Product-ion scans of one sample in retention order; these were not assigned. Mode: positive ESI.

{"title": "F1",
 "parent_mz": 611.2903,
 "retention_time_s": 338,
 "mz_values": [189.1084,197.0745,211.0903,213.1078,227.1243,267.1503,337.0963,365.1325,401.2087,415.2233,423.1901,424.1927,425.1978,437.2061,438.2102,441.1866,609.3118,611.2908],
 "intensity_values": [2,2,7,2,4,1,1,2,2,1,19,4,1,10,3,1,4,100]}

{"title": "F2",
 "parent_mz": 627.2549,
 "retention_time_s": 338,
 "mz_values": [213.1084,227.1237,245.0642,249.0581,263.0749,301.0879,401.1407,439.1548,440.1571,453.1724,454.1731,457.1640,458.1701,471.1809,624.0212,624.2950,625.3077,627.2569],
 "intensity_values": [20,39,10,11,24,8,8,42,10,23,8,36,9,15,11,7,12,100]}

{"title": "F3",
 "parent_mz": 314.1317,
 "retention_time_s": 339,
 "mz_values": [105.0316,106.0347,149.0568,150.0599,245.0658,263.0744],
 "intensity_values": [39,3,100,10,3,3]}

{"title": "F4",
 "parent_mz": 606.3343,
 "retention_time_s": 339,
 "mz_values": [125.0931,157.0804,189.1088,213.1082,227.1234,228.1272,245.1329,261.1042,337.0995,365.1282,366.1295,383.1969,397.2130,401.2051,415.2231,423.1896,571.3011,603.3461],
 "intensity_values": [16,17,34,26,76,16,16,34,31,100,28,29,26,38,28,17,16,22]}

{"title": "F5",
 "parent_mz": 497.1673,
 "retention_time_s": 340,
 "mz_values": [95.0850,109.0989,149.0557,149.0936,157.0832,233.0740,234.0765,245.0641,261.1044,277.0616,285.0607,301.0908,305.0947,381.0865,382.0900,383.0851,495.2722,497.1674],
 "intensity_values": [1,1,2,1,2,36,4,1,5,1,1,1,1,33,9,1,2,100]}

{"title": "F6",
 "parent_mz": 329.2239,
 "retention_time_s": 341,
 "mz_values": [81.0693,93.0672,97.0646,105.0315,107.0838,109.0998,119.0838,121.0984,125.0957,131.0810,133.0979,145.1001,149.0562,149.0936,150.0598,167.1055,247.2045,265.2121],
 "intensity_values": [5,5,4,32,7,11,5,4,4,7,5,4,100,5,4,5,6,6]}

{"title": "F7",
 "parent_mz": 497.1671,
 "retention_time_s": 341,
 "mz_values": [105.0325,129.0497,149.0576,157.0809,163.0709,233.0733,234.0755,261.1031,263.0750,277.0622,278.0670,305.0934,375.1310,381.0271,381.0858,382.0873,495.2828,497.1674],
 "intensity_values": [1,5,2,2,1,31,4,5,1,10,2,1,1,1,28,5,2,100]}

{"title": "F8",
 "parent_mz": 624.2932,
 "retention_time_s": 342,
 "mz_values": [477.9775,539.9943,558.0035,622.0144,624.2949],
 "intensity_values": [4,11,3,100,3]}

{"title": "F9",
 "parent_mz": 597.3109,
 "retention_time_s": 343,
 "mz_values": [123.0771,125.0926,171.0975,183.0971,189.1099,211.0896,227.1242,245.1302,351.2037,387.2292,388.2359,409.2085,410.2144,437.2049,438.2065,594.3243,595.3301,597.3112],
 "intensity_values": [1,3,1,1,3,6,6,1,1,4,1,21,5,9,2,1,12,100]}

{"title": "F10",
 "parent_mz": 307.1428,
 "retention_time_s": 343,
 "mz_values": [79.0543,105.0328,107.0847,121.0992,125.0920,130.9992,149.0082,171.0281,189.0389,201.0375,209.0436,217.0675,227.0548,235.0791,245.0652,246.0659,263.0759,291.1902],
 "intensity_values": [7,10,8,9,9,7,7,15,24,7,11,19,43,15,100,10,64,13]}

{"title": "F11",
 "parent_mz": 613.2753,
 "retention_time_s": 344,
 "mz_values": [125.0941,189.1081,227.1234,245.0621,245.1340,263.0753,285.0952,301.0908,425.1750,426.1782,427.1783,443.1909,453.1670,454.1747,471.1833,611.2915,611.3202,613.2770],
 "intensity_values": [11,14,36,11,12,17,10,24,100,21,10,10,25,11,18,30,35,88]}

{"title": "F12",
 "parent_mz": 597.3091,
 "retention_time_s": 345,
 "mz_values": [125.0922,183.0978,189.1083,211.0902,213.1112,227.1224,245.1336,319.1322,337.0954,373.1458,387.2262,395.1921,407.0490,409.2098,437.2031,594.3168,595.3303,597.3090],
 "intensity_values": [5,4,6,7,4,17,5,4,6,8,4,5,8,19,6,6,51,100]}

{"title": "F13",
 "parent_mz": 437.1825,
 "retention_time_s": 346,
 "mz_values": [95.0822,105.0323,108.0868,109.0624,109.0967,119.0822,135.0819,135.1137,139.1080,149.0921,163.1077,215.0142,245.0676,263.0740,303.1156,371.1957,435.2603,437.1826],
 "intensity_values": [1,2,1,1,1,3,1,1,2,1,2,2,2,2,2,1,24,100]}

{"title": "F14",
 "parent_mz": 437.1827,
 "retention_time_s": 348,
 "mz_values": [81.0701,105.0322,107.0828,119.0828,120.0874,123.1137,133.0988,135.0775,145.1025,227.1257,245.0636,263.0711,303.1100,369.1854,371.1978,435.2235,435.2610,437.1828],
 "intensity_values": [2,2,3,3,3,2,2,2,2,2,3,3,3,2,2,7,29,100]}

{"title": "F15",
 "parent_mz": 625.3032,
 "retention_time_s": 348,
 "mz_values": [125.0940,171.0994,189.1076,211.0892,227.1227,228.1256,415.2202,416.2269,437.2039,438.2072,455.9753,475.9831,477.9764,539.9932,558.0057,622.0135,623.0164,625.3049],
 "intensity_values": [2,1,2,8,6,1,3,1,27,6,1,1,3,6,2,51,13,100]}

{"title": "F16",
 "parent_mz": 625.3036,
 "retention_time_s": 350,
 "mz_values": [125.0932,189.1074,211.0885,227.1223,393.9559,415.2241,415.9597,437.2035,438.2063,475.9821,477.9767,539.9934,540.9974,558.0042,622.0121,623.0136,623.2892,625.3029],
 "intensity_values": [2,2,8,7,2,3,2,25,8,2,4,7,2,3,77,19,2,100]}

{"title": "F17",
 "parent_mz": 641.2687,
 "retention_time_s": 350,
 "mz_values": [189.1081,227.1222,228.1253,245.0624,263.0732,264.0769,301.0869,324.1332,335.2147,337.0950,397.1437,415.1531,453.1680,454.1725,471.1785,472.1807,639.3207,641.2685],
 "intensity_values": [6,54,8,9,26,4,7,7,5,14,4,10,72,16,39,7,6,100]}

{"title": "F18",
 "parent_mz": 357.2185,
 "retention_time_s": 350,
 "mz_values": [81.0689,85.0976,91.0527,93.0682,95.0828,105.0311,121.0255,121.1009,122.0306,125.0922,133.0969,137.0933,149.0516,163.0441,163.0716,179.0666,180.0710,355.2771],
 "intensity_values": [5,6,6,6,10,74,100,6,6,7,6,12,6,8,87,77,8,20]}

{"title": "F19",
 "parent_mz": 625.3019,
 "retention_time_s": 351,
 "mz_values": [393.9577,437.2009,475.9809,477.9774,539.9918,557.9999,622.0119,623.0153,625.3033],
 "intensity_values": [3,2,3,4,11,4,100,24,9]}

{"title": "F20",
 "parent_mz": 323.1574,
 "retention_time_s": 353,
 "mz_values": [105.0675,107.0460,131.0457,133.0610,151.0720,161.0562,175.0723,176.0785,177.0861,188.0787,189.0852,201.0837,215.0162,243.0998,259.1624,267.0932,321.1951,323.1579],
 "intensity_values": [14,19,14,66,56,90,14,100,43,17,20,21,18,15,23,14,63,15]}

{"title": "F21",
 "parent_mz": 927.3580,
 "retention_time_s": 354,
 "mz_values": [305.1814,365.2030,366.2101,425.2198,613.2778,614.2852,627.2574,628.2711,687.2857,747.3029,748.2984,807.3215,808.3311,809.3188,867.3392,868.3402,869.3489,927.3578],
 "intensity_values": [2,3,1,4,6,2,1,1,1,4,2,8,3,1,23,11,3,100]}

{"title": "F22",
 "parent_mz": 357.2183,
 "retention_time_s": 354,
 "mz_values": [83.0845,91.0505,105.0313,105.0669,109.0998,111.0769,119.0823,121.0261,127.1075,149.0574,151.1097,157.0838,161.0537,163.0720,175.0927,179.0671,355.2766,357.2181],
 "intensity_values": [19,6,100,8,11,14,7,41,7,8,6,10,6,88,13,35,17,9]}

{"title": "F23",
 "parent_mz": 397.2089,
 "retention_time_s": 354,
 "mz_values": [95.0825,105.0312,123.0780,149.0570,149.0924,163.1083,178.9953,197.0050,209.1116,213.0526,215.0156,247.0820,353.1915,369.1832,379.3005,395.1329,395.2210,397.2088],
 "intensity_values": [9,10,7,14,6,8,7,14,6,7,11,8,15,12,11,8,7,100]}

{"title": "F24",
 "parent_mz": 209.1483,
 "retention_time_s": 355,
 "mz_values": [93.0682,95.0465,95.0835,105.0313,107.0823,109.0979,121.0972,135.0743,149.0561,179.1040,193.1156,194.1256,209.1482],
 "intensity_values": [4,10,4,100,4,5,4,4,58,11,3,17,24]}

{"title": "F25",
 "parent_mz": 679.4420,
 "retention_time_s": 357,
 "mz_values": [335.2119,337.0967,337.1937,337.2250,338.1010,363.1123,363.2051,365.1264,365.1890,365.2204,366.1308,366.2188,367.1382,367.1999,368.2028,677.3395,677.4234,679.4418],
 "intensity_values": [8,62,3,3,11,3,3,100,5,14,26,3,4,16,2,5,4,70]}

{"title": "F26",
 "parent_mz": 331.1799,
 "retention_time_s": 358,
 "mz_values": [105.0312,106.0341,149.0561,150.0593,178.9967,197.0074,215.0174],
 "intensity_values": [32,2,100,10,3,4,8]}

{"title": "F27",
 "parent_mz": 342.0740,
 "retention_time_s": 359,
 "mz_values": [77.0375,95.0469,105.0314,106.0346,149.0565,150.0594,150.9809,163.0714,168.9903,176.9951,194.9699,195.0049,212.9795,220.9833,230.9893,238.9947,265.0060,283.0197],
 "intensity_values": [4,6,100,8,67,5,20,12,9,4,4,11,17,4,7,21,5,21]}

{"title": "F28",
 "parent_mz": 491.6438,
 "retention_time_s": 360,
 "mz_values": [105.0312,106.0347,149.0563,150.0595,178.9977,197.0075,215.0176,267.0475,273.0706,285.0577,334.0885,335.0915,345.0559,371.0710,372.0733,389.0810,475.0949,476.0979],
 "intensity_values": [41,3,64,7,4,7,11,6,2,10,100,12,3,13,2,9,29,8]}

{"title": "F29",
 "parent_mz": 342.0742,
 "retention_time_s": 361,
 "mz_values": [77.0376,95.0471,105.0314,106.0347,149.0563,150.0594,150.9802,163.0720,168.9901,176.9952,194.9691,195.0054,212.9792,220.9838,230.9891,238.9948,265.0062,283.0195],
 "intensity_values": [4,7,100,8,65,6,21,9,8,4,5,11,19,4,6,23,5,22]}

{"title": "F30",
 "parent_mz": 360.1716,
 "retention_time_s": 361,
 "mz_values": [97.0998,105.0311,106.0342,107.0830,109.0980,125.0940,127.1099,149.0563,150.0599,163.0731,201.1435,217.1369,343.2393],
 "intensity_values": [4,31,3,3,3,3,7,100,13,2,19,9,5]}

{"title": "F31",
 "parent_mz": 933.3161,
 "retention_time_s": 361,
 "mz_values": [469.0356,619.2092,620.2128,621.2113,622.2098,637.2186,638.2218],
 "intensity_values": [9,100,36,11,2,12,4]}

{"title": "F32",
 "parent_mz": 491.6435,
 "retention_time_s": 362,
 "mz_values": [105.0312,106.0350,149.0562,150.0592,178.9975,197.0076,215.0174,267.0476,273.0708,285.0573,334.0884,335.0911,345.0560,371.0706,372.0743,389.0811,475.0945,476.0976],
 "intensity_values": [40,3,63,6,4,7,11,6,3,9,100,12,4,13,3,10,29,8]}

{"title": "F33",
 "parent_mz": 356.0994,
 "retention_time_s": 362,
 "mz_values": [105.0310,149.0558,150.0590,178.9961,197.0061,215.0164,267.0475,285.0566,311.0705],
 "intensity_values": [44,100,4,3,6,11,3,4,4]}

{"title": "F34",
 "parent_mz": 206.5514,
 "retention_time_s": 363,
 "mz_values": [56.9655,77.0371,95.0465,105.0310,106.0378,116.9966,132.9704,150.9804,160.9866,168.9910,178.9968,184.0005,197.0079],
 "intensity_values": [4,17,25,100,10,6,4,21,20,7,31,3,67]}

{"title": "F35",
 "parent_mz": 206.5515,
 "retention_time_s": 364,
 "mz_values": [77.0373,95.0454,105.0315,106.0371,150.9800,160.9883,168.9871,178.9972,197.0073,198.0097],
 "intensity_values": [18,12,100,8,17,9,8,37,69,5]}

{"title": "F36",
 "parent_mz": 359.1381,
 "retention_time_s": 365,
 "mz_values": [105.0311,106.0341,149.0558,150.0591,163.0699,164.0761,215.0158],
 "intensity_values": [44,4,100,10,13,2,4]}

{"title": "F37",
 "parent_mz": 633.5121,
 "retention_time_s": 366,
 "mz_values": [97.0977,111.1133,149.0558,150.0586,155.1389,227.1215,245.2197,249.1025,253.2453,263.2303,281.2401,299.2500,300.2514,317.1278,319.1800,319.2142,337.0947,338.1009],
 "intensity_values": [8,9,100,11,8,12,13,11,8,23,42,27,8,10,10,8,61,10]}

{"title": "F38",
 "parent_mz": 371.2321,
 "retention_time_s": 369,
 "mz_values": [81.0678,83.0830,97.0984,105.0313,107.0817,109.0987,125.0926,127.1069,149.0545,153.0874,171.0961,189.1064,227.0517,227.1210,245.0625,263.0719,319.0989,371.2310],
 "intensity_values": [12,37,78,20,32,21,100,25,30,11,26,31,13,15,37,31,13,40]}

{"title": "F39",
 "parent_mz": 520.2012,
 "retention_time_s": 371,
 "mz_values": [99.0416,105.0307,149.0555,150.0591,184.0679,185.0730,193.0803,337.1180,517.2986],
 "intensity_values": [3,8,100,10,39,2,8,4,2]}

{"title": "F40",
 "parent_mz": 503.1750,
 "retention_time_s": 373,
 "mz_values": [93.0671,105.0309,121.0266,125.0940,135.1117,149.0550,150.0577,163.0705,193.0815,261.1004,309.1905,315.1435,345.1949,361.2691,371.1704,373.2147,501.2642,501.3008],
 "intensity_values": [10,16,6,7,7,100,17,10,6,14,6,14,6,6,8,14,17,22]}

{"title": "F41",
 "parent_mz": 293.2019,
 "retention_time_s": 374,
 "mz_values": [81.0331,95.0467,95.0835,105.0309,105.0670,109.0617,121.0600,145.0969,151.1071,163.1070,165.1244,179.1384,197.0076,215.0167,223.1266,275.1897,291.1825,293.2025],
 "intensity_values": [7,25,7,6,9,6,7,6,43,9,7,7,13,18,7,5,6,100]}

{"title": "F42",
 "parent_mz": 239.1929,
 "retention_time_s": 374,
 "mz_values": [77.0371,81.0681,95.0832,105.0306,106.0334,109.0626,109.1011,137.0919,163.0701,215.0149],
 "intensity_values": [5,3,11,100,4,4,4,4,24,3]}

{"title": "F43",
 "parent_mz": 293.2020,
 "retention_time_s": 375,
 "mz_values": [79.0529,81.0312,81.0671,91.0531,93.0676,95.0470,105.0667,109.0978,119.0824,121.0638,151.1073,152.1106,165.1226,178.9972,197.0067,215.0146,223.1281,293.2015],
 "intensity_values": [5,8,7,5,7,21,6,6,8,10,100,16,10,6,12,16,6,76]}

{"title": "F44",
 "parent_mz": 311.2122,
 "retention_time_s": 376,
 "mz_values": [79.0524,81.0691,95.0479,95.0820,97.0628,105.0308,105.0685,107.0824,109.0989,141.1258,149.0552,151.1076,197.0089,215.0143,233.0605,247.1982,277.2079,293.2043],
 "intensity_values": [3,3,6,7,3,45,3,7,5,5,100,4,3,3,4,3,3,13]}

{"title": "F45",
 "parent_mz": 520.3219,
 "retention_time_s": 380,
 "mz_values": [104.1046,105.0311,109.0963,124.9945,135.1139,149.0554,163.0692,184.0681,185.0719,215.0145,258.1031,261.1011,305.0891,329.1913,347.2020,517.2946,518.3035,520.3177],
 "intensity_values": [14,9,7,9,6,8,21,100,10,7,6,9,9,12,9,15,12,19]}

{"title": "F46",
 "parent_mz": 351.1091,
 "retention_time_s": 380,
 "mz_values": [69.0441,79.0532,93.0679,105.0308,107.0834,109.0641,120.0481,135.0776,149.0559,151.1056,197.0064,215.0141,277.1228,311.1791,329.1870,349.1883,351.1090],
 "intensity_values": [4,5,6,13,6,5,4,4,8,3,5,6,4,4,13,6,100]}

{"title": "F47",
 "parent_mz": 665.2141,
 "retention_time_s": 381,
 "mz_values": [335.2061,337.0940,338.0975,339.0991,351.1089,352.1127,353.1157],
 "intensity_values": [3,64,14,2,100,23,4]}

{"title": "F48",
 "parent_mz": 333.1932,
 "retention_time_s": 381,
 "mz_values": [105.0299,106.0332,149.0550,150.0580,197.0066,215.0155,333.1893],
 "intensity_values": [29,2,100,10,4,5,4]}

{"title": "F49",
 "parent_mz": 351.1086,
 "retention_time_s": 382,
 "mz_values": [81.0687,93.0672,105.0305,149.0536,197.0062,215.0128,277.1270,311.1783,329.1941,349.1908,351.1086],
 "intensity_values": [4,4,11,4,5,8,4,9,7,10,100]}

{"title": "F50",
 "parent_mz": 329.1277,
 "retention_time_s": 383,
 "mz_values": [91.0486,105.0300,106.0339,119.0457,120.0480,123.0749,149.0551,150.0586,163.0700,164.0748],
 "intensity_values": [4,30,2,38,3,2,100,5,44,4]}

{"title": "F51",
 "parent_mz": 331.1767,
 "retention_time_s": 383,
 "mz_values": [91.0527,95.0809,105.0298,106.0343,119.0447,149.0549,150.0580,163.0699,215.0160,331.1757],
 "intensity_values": [3,2,35,2,6,100,10,10,2,10]}

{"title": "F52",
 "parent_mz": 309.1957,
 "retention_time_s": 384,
 "mz_values": [81.0317,123.0402,151.0701,179.1006,193.1158,194.1188],
 "intensity_values": [3,11,3,7,100,11]}

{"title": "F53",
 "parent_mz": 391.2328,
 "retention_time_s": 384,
 "mz_values": [163.0688,175.1397,197.0065,215.0141,285.0539,365.1484,389.2338,391.2316],
 "intensity_values": [8,6,9,6,7,5,7,100]}

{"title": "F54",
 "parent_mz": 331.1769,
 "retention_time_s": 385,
 "mz_values": [95.0472,105.0306,106.0343,149.0549,150.0589,163.0708,331.1761],
 "intensity_values": [3,26,2,100,11,3,10]}

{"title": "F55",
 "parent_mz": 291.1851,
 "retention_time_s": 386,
 "mz_values": [81.0693,91.0522,105.0297,109.0242,117.0654,119.0812,151.1064,161.0545,165.0850,166.0856,193.1163,207.1291,215.0139,245.0679,245.1799,291.1856],
 "intensity_values": [4,8,5,7,5,5,9,6,100,9,13,4,10,6,5,14]}

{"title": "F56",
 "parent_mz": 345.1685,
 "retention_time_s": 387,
 "mz_values": [95.0846,105.0304,106.0335,123.1142,133.0961,163.0696,164.0735,215.0366,233.0477,289.1068,290.1146,345.1684],
 "intensity_values": [3,100,9,2,3,87,14,9,12,33,3,75]}

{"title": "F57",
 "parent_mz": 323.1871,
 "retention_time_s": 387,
 "mz_values": [109.0011,136.9952,137.9980,155.0052,211.0658],
 "intensity_values": [10,100,3,14,5]}

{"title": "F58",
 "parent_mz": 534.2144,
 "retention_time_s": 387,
 "mz_values": [105.0307,113.0550,149.0551,150.0582,193.0792,351.1317],
 "intensity_values": [9,3,100,11,9,3]}

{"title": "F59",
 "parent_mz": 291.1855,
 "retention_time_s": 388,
 "mz_values": [95.0469,105.0312,107.0825,133.0982,147.1103,151.1068,165.0856,166.0898,179.1015,187.0953,193.1159,197.0092,215.0145,245.0599,291.1865],
 "intensity_values": [6,8,9,8,10,7,100,15,8,7,6,5,18,5,6]}

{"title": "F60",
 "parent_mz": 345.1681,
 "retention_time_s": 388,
 "mz_values": [77.0381,95.0473,105.0302,106.0340,135.1127,149.0573,159.1107,163.0700,164.0728,215.0162,215.0371,233.0453,289.1076,345.1674],
 "intensity_values": [2,4,100,9,3,2,2,75,7,3,4,3,16,24]}

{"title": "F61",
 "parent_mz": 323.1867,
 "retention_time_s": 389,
 "mz_values": [105.0286,109.0008,136.9957,137.9975,155.0043,197.0060,211.0654,215.0169],
 "intensity_values": [2,12,100,4,13,3,4,4]}

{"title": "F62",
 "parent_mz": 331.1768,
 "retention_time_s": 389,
 "mz_values": [95.0453,105.0298,149.0547,150.0579,197.0042,215.0156],
 "intensity_values": [2,25,100,10,2,2]}

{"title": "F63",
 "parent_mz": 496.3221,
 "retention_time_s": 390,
 "mz_values": [86.0940,104.1037,124.9959,149.0518,184.0670,185.0700,258.0989,261.0989,313.2610,478.3117,493.2962,496.3253],
 "intensity_values": [5,21,8,2,100,7,3,4,5,6,4,20]}

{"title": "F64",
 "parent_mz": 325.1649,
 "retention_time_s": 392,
 "mz_values": [81.0684,98.9803,105.0320,107.0821,110.9806,116.9906,125.0913,136.9945,137.0923,138.9742,156.9841,157.9819,197.0030,213.0430,215.0139,323.1768],
 "intensity_values": [7,34,5,9,24,7,5,16,5,58,100,5,9,5,20,6]}

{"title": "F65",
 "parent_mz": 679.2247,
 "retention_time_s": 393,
 "mz_values": [337.0917,338.0946,339.0969,365.1222,366.1252],
 "intensity_values": [100,22,3,69,17]}

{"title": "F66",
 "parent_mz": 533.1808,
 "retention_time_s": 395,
 "mz_values": [105.0297,106.0329,163.0692,164.0723,178.9951,197.0049,215.0148,313.0861,359.0656,362.1138,363.1169,399.0963,503.1183,504.1226,505.1230,507.1106,521.1284,522.1326],
 "intensity_values": [98,8,75,9,3,6,12,2,4,77,11,11,100,30,7,3,12,4]}

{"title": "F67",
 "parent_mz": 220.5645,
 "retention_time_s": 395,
 "mz_values": [77.0360,95.0467,105.0307,116.9957,126.9791,132.9685,148.9848,150.9782,151.9823,160.9851,168.9890,178.9943,197.0051,198.0077,209.0193,212.9785,215.0139,216.0179],
 "intensity_values": [11,17,79,4,6,4,5,45,5,12,23,29,65,5,6,7,100,9]}

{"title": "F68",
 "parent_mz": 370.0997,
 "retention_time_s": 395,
 "mz_values": [95.0450,95.0824,105.0300,106.0337,130.9754,148.9821,150.9788,163.0691,164.0740,168.9858,191.0072,209.0174,212.9756,230.9849,234.9955,253.0058,311.0452,357.0283],
 "intensity_values": [6,4,100,6,3,3,5,48,7,3,6,14,7,3,4,15,2,4]}

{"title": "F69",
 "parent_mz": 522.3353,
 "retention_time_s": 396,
 "mz_values": [86.0934,105.0301,124.9953,149.0545,163.0686,184.0665,185.0699,348.0990,362.1150,475.0890,487.1438,493.0992,503.1148],
 "intensity_values": [4,14,4,3,11,100,6,6,2,6,2,4,3]}

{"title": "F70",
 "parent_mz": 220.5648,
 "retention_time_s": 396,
 "mz_values": [77.0350,95.0456,105.0303,106.0329,116.9956,150.9782,151.9785,160.9854,164.9777,168.9879,169.9896,178.9942,191.0121,197.0051,209.0137,215.0157,216.0163,219.0063],
 "intensity_values": [7,21,100,12,4,50,6,14,6,17,4,23,5,66,4,97,8,4]}

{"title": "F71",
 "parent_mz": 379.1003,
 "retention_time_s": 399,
 "mz_values": [95.0452,105.0295,106.0333,163.0690,164.0729,215.0145,245.0626,337.1965,377.2450],
 "intensity_values": [2,90,7,100,10,3,3,2,3]}

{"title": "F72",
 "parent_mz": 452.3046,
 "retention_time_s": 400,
 "mz_values": [89.0565,101.0917,105.0300,111.0390,145.1173,149.0529,155.0644,156.0681,157.0792,163.1274,173.0748,215.0146,217.0994,255.1510,261.1240,295.0607,317.1828,331.1390],
 "intensity_values": [18,7,11,9,29,11,100,9,26,47,18,7,13,11,6,10,26,7]}

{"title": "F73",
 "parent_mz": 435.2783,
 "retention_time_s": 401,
 "mz_values": [89.0573,105.0310,107.0670,111.0414,113.0563,133.0965,145.1164,149.0530,155.0652,156.0680,157.0802,163.1266,173.0753,215.0191,217.1002,261.1225,317.1824,433.2396],
 "intensity_values": [14,6,5,12,9,5,9,14,100,11,17,9,16,8,9,5,6,8]}

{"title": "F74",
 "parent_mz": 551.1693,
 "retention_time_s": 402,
 "mz_values": [105.0296,149.0541,150.0573,163.0697,193.0779],
 "intensity_values": [13,100,10,3,7]}

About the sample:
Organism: Homo sapiens
MS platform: maXis
Preparation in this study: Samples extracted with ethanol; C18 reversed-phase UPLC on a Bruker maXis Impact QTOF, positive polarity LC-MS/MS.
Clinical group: healthy late preterm infant
Material: oral cavity swab
Method: C18 RP-UPLC maXis Impact positive mode
Accession: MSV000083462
